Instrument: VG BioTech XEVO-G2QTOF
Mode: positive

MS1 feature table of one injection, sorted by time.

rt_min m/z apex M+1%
0.85 114.893 8.2e2 -
0.85 209.957 6.2e2 -
0.85 195.977 5.0e2 -
0.85 140.070 1.1e3 15
0.85 261.927 6.7e2 -
0.85 383.840 4.8e2 -
0.85 286.784 4.2e2 -
0.85 223.972 8.0e2 -
0.85 336.949 7.8e2 -
0.85 220.029 6.3e2 -
0.85 410.986 7.1e2 -
0.85 342.105 4.8e2 -
0.85 176.894 4.3e2 -
0.86 254.019 4.4e2 -
0.86 286.139 8.6e2 21
0.86 309.055 5.5e2 -
0.86 472.875 3.7e2 -
0.86 517.007 5.5e2 -
0.86 309.060 4.9e2 -
0.86 116.035 4.8e2 -
0.86 120.066 8.0e2 -
0.86 446.759 4.9e2 -
0.86 235.023 4.8e2 -
0.86 373.030 1.1e3 -
0.86 310.830 6.3e2 -
0.86 220.028 3.8e2 -
0.87 184.072 5.5e2 -
0.87 147.077 5.3e2 -
0.87 322.151 6.6e2 29
0.87 124.076 4.7e2 -
0.87 81.033 9.0e2 -
0.87 394.983 5.4e2 -
0.87 221.022 4.5e2 -
0.88 174.884 7.3e2 -
0.88 134.080 7.1e2 -
0.88 235.022 3.7e2 -
0.88 243.026 5.0e2 -
0.88 173.019 6.6e2 -
0.89 373.026 4.8e2 -
0.89 221.027 4.5e2 -
0.89 120.064 4.2e2 -
0.89 174.888 9.7e2 -
0.89 394.980 3.7e2 -
0.89 357.025 1.0e3 -
0.89 163.063 9.1e2 -
0.90 564.222 7.0e2 14
0.90 294.002 3.9e2 -
0.90 373.031 4.6e2 -
0.90 457.118 5.3e2 -
0.90 181.067 4.0e2 -
0.91 255.111 6.3e2 -
0.91 298.986 4.8e2 -
0.91 298.996 5.9e2 -
0.91 149.067 4.3e2 -
0.91 357.030 4.5e2 -
0.91 255.107 6.4e2 -
0.92 243.024 4.7e2 -
0.92 543.124 3.9e2 -
0.92 456.120 8.6e2 -
0.92 228.044 4.7e2 -
0.92 115.040 4.2e2 -
0.92 353.088 5.1e2 -
0.92 353.081 7.4e2 -
0.92 302.028 5.9e2 -
0.92 112.999 3.9e2 -
0.92 517.007 6.0e2 -
0.92 161.092 3.9e2 -
0.93 265.016 4.4e2 -
0.93 293.065 3.7e2 -
0.93 417.153 4.1e2 -
0.93 429.933 8.1e2 -
0.93 323.073 4.8e2 -
0.93 784.221 4.5e2 -
0.93 365.105 3.8e2 -
0.93 591.994 5.9e2 43
0.93 153.075 4.0e2 -
0.93 243.028 3.8e2 -
0.93 229.153 6.1e2 -
0.93 429.940 5.3e2 -
0.93 140.043 4.7e2 -
0.93 186.076 4.5e2 -
0.94 140.041 5.0e2 -
0.94 397.045 3.6e2 -
0.94 426.042 5.5e2 -
0.94 545.137 5.3e2 -
0.94 476.160 4.1e2 -
0.94 491.183 4.0e2 32
0.94 576.106 8.4e2 -
0.94 83.049 8.4e2 -
0.94 121.027 7.5e2 -
0.94 505.177 5.9e2 -
0.94 117.053 4.0e2 -
0.94 174.112 3.9e2 -
0.94 335.072 9.8e2 -
0.94 783.238 8.0e2 26
0.94 101.060 6.3e2 -
0.94 351.067 4.3e2 -
0.94 784.207 4.1e2 39
0.94 264.018 3.8e2 -
0.94 175.060 9.5e2 -
